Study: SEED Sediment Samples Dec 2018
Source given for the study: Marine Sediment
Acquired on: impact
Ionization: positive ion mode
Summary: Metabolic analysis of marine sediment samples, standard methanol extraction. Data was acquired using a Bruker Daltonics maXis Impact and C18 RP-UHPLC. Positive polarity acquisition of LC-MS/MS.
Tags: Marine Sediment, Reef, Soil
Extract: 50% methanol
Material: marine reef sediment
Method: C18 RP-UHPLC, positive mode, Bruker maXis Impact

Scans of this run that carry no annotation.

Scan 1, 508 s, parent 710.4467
OTHER PEAKS (≤ 15 %) at m/z 90.9749 109.1025 158.9680 174.9494 200.9491 226.9497 232.9128 307.2640 308.2659 310.9341 368.8850 666.0819 666.4197 666.7583 667.0878 695.4432 707.4565 708.0966 708.3947 708.4578.
MAIN PEAKS (> 15 %) at m/z 710.4445.

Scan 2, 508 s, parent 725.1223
OTHER PEAKS (≤ 15 %) at m/z 200.9495 216.9215 226.9518 336.9302 437.1943 657.4563 680.7551 681.0887 681.4279 681.7730 688.9421 722.2196 722.4359 723.4474.
MAIN PEAKS (> 15 %) at m/z 725.1207.

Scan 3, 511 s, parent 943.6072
OTHER PEAKS (≤ 15 %) at m/z 133.0858 158.9631 177.1100 200.9486 226.9522 227.1987 307.2642 308.2639 336.9217 540.8867 907.0692 940.9044 941.0944 941.5798.
MAIN PEAKS (> 15 %) at m/z 943.6042.

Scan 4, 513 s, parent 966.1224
OTHER PEAKS (≤ 15 %) at m/z 158.9666 216.9232 226.9511 307.2614 352.9100 420.8975 430.9145 488.8905 556.8673 624.8580 896.8967 899.5792 900.0823 900.5797 901.0853 930.0797 930.5668 940.9030 963.6010 964.0917 964.6065.
MAIN PEAKS (> 15 %) at m/z 966.1197.

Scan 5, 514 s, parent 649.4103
OTHER PEAKS (≤ 15 %) at m/z 140.0699 158.9660 166.0878 174.9505 200.9547 311.2931 312.2962 493.3091 645.9034 646.4050 646.4594 647.3883 647.4588 647.7405.
MAIN PEAKS (> 15 %) at m/z 649.4122.

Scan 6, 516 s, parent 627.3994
OTHER PEAKS (≤ 15 %) at m/z 90.9767 158.9621 200.9564 216.9281 226.9519 240.8472 311.2920 312.2998 560.0184 607.7186 623.8893 624.0325 624.3832 624.9191 625.0334.
MAIN PEAKS (> 15 %) at m/z 627.3987.

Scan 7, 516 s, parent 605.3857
OTHER PEAKS (≤ 15 %) at m/z 200.9512 311.2957 312.2964 602.3833 603.4443.
MAIN PEAKS (> 15 %) at m/z 605.3857.

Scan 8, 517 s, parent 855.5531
OTHER PEAKS (≤ 15 %) at m/z 133.0867 158.9629 174.9523 200.9525 216.9209 226.9527 307.2626 310.9283 320.8650 336.9288 378.9140 446.9053 789.5023 808.8530 822.5016 835.7793 837.5226 837.8516 852.1901 852.5183 852.8525 853.0687 853.1956 853.5276 853.5930.
MAIN PEAKS (> 15 %) at m/z 855.5514.

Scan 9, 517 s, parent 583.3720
OTHER PEAKS (≤ 15 %) at m/z 133.0855 311.2924 312.2939.
MAIN PEAKS (> 15 %) at m/z 583.3723.

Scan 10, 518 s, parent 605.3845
OTHER PEAKS (≤ 15 %) at m/z 158.9659 200.9500 216.9174 311.2970 312.2953 336.9257 404.9052 558.0075 601.8719 602.3789.
MAIN PEAKS (> 15 %) at m/z 605.3845.

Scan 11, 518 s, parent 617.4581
OTHER PEAKS (≤ 15 %) at m/z 125.9892 158.9604 226.9506 248.9792 267.9347 269.9359 287.9467 289.9402 311.9507 329.9612 331.9481 333.9530 336.9375 351.9586 391.9774 393.9729 395.9654 413.9780 415.9715 455.9836 457.9825 475.9940 477.9858 558.0152 584.3766 584.8658 614.3818 614.8771 615.3784 615.8815.
MAIN PEAKS (> 15 %) at m/z 540.0046 583.3730 583.8732 617.4575.

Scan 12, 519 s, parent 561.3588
OTHER PEAKS (≤ 15 %) at m/z 158.9615 311.2927 312.2988 559.1311.
MAIN PEAKS (> 15 %) at m/z 561.3579.

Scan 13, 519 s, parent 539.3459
OTHER PEAKS (≤ 15 %) at m/z 200.9502 311.2926 312.2980.
MAIN PEAKS (> 15 %) at m/z 539.3452.

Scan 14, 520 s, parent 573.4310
OTHER PEAKS (≤ 15 %) at m/z 184.8915 540.8481.
MAIN PEAKS (> 15 %) at m/z 539.3455 539.8473 540.3483 573.4308.

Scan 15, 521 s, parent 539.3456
OTHER PEAKS (≤ 15 %) at m/z 64.9764 200.9498 311.2926 312.2921.
MAIN PEAKS (> 15 %) at m/z 539.3450.

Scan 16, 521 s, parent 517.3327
OTHER PEAKS (≤ 15 %) at m/z 311.2931 312.2980.
MAIN PEAKS (> 15 %) at m/z 517.3315.

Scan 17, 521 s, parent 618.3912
OTHER PEAKS (≤ 15 %) at m/z 125.9892 200.9489 216.9249 245.9335 269.9379 287.9466 289.9409 290.9301 291.9382 309.9458 310.9945 311.9448 331.9540 336.9428 337.3094 351.9621 352.9430 373.9607 391.9731 393.9687 413.9695 415.9698 416.9624 455.9842 457.9792 475.9916 477.9860 494.0008 495.9941 517.3326 539.8486 541.0080 558.0167 615.3677.
MAIN PEAKS (> 15 %) at m/z 540.0042 618.3928.

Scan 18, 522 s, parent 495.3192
OTHER PEAKS (≤ 15 %) at m/z 90.9775 158.9616 184.8883 311.2916 312.2951.
MAIN PEAKS (> 15 %) at m/z 495.3184.

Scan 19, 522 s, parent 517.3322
OTHER PEAKS (≤ 15 %) at m/z 311.2947 312.2920 515.3265 515.3784.
MAIN PEAKS (> 15 %) at m/z 517.3311.

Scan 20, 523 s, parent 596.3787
OTHER PEAKS (≤ 15 %) at m/z 90.9760 200.9499 216.9180 226.9467 227.1997 283.2573 326.8953 337.3067 495.3171 593.3562.
MAIN PEAKS (> 15 %) at m/z 596.3784.

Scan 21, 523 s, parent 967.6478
OTHER PEAKS (≤ 15 %) at m/z 133.0848 226.9503 966.1116.
MAIN PEAKS (> 15 %) at m/z 967.6472.

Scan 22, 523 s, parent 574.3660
OTHER PEAKS (≤ 15 %) at m/z 337.3076.
MAIN PEAKS (> 15 %) at m/z 574.3649.

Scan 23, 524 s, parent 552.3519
OTHER PEAKS (≤ 15 %) at m/z 337.3089 550.6289.
MAIN PEAKS (> 15 %) at m/z 552.3519.

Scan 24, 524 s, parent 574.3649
OTHER PEAKS (≤ 15 %) at m/z 184.8875 227.1995 571.3620.
MAIN PEAKS (> 15 %) at m/z 574.3644.

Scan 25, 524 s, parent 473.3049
OTHER PEAKS (≤ 15 %) at m/z 184.8880 471.3267 471.3667.
MAIN PEAKS (> 15 %) at m/z 200.9506 473.3046.

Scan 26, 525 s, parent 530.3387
OTHER PEAKS (≤ 15 %) at m/z 200.9497 337.3103 338.3134.
MAIN PEAKS (> 15 %) at m/z 530.3383.

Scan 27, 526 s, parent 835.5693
OTHER PEAKS (≤ 15 %) at m/z 833.5520.
MAIN PEAKS (> 15 %) at m/z 835.5692.

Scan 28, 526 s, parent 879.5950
OTHER PEAKS (≤ 15 %) at m/z 158.9638 200.9522 216.9205 226.9505 307.2619 336.9232 838.1780 876.5616 877.0490 877.5632.
MAIN PEAKS (> 15 %) at m/z 879.5941.

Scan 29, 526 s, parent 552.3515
OTHER PEAKS (≤ 15 %) at m/z 128.9523 184.8855 216.9187 218.9133 227.1991 550.6207.
MAIN PEAKS (> 15 %) at m/z 90.9751 552.3515.

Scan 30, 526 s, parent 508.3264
OTHER PEAKS (≤ 15 %) at m/z 95.0847 337.3087.
MAIN PEAKS (> 15 %) at m/z 508.3254.

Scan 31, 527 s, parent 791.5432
OTHER PEAKS (≤ 15 %) at m/z 789.5273.
MAIN PEAKS (> 15 %) at m/z 791.5430.

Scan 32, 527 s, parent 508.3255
OTHER PEAKS (≤ 15 %) at m/z 90.9756.
MAIN PEAKS (> 15 %) at m/z 508.3249.

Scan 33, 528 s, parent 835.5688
OTHER PEAKS (≤ 15 %) at m/z 158.9633 200.9474 226.9494 227.9522 252.8717 294.9331 307.2621 362.9214 430.9086 739.1154 769.4868 794.1567 806.5187 809.4874 812.8458 813.1741 813.4948 832.5186 833.0293 833.5496 834.0281.
MAIN PEAKS (> 15 %) at m/z 835.5684.

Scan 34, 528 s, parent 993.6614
OTHER PEAKS (≤ 15 %) at m/z 158.9592 174.9497 200.9507 216.9205 226.9482 310.9319 378.9079 514.8853 524.8190 582.8658 583.8904 791.5370 792.5350 969.9247 990.1248 991.6429.
MAIN PEAKS (> 15 %) at m/z 993.6618.

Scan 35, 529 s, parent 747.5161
OTHER PEAKS (≤ 15 %) at m/z 200.9504.
MAIN PEAKS (> 15 %) at m/z 747.5161.

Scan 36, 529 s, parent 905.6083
OTHER PEAKS (≤ 15 %) at m/z 226.9491.
MAIN PEAKS (> 15 %) at m/z 905.6089.

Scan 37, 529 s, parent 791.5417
OTHER PEAKS (≤ 15 %) at m/z 158.9639 200.9508 226.9486 307.2552 768.8071 769.1397 769.4818 788.4867 788.9975 790.0142.
MAIN PEAKS (> 15 %) at m/z 789.5253 791.5418.

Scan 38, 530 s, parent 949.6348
OTHER PEAKS (≤ 15 %) at m/z 158.9632 200.9502 201.9568 216.9183 226.9496 336.9235 404.9125 882.2031 884.5551 885.5794 925.5452 925.8984 926.2338 947.6369.
MAIN PEAKS (> 15 %) at m/z 949.6320.

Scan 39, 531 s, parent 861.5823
MAIN PEAKS (> 15 %) at m/z 861.5826.

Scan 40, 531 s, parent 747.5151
OTHER PEAKS (≤ 15 %) at m/z 200.9490 226.9487 725.1129 725.7793 744.4579.
MAIN PEAKS (> 15 %) at m/z 745.4998 747.5125.
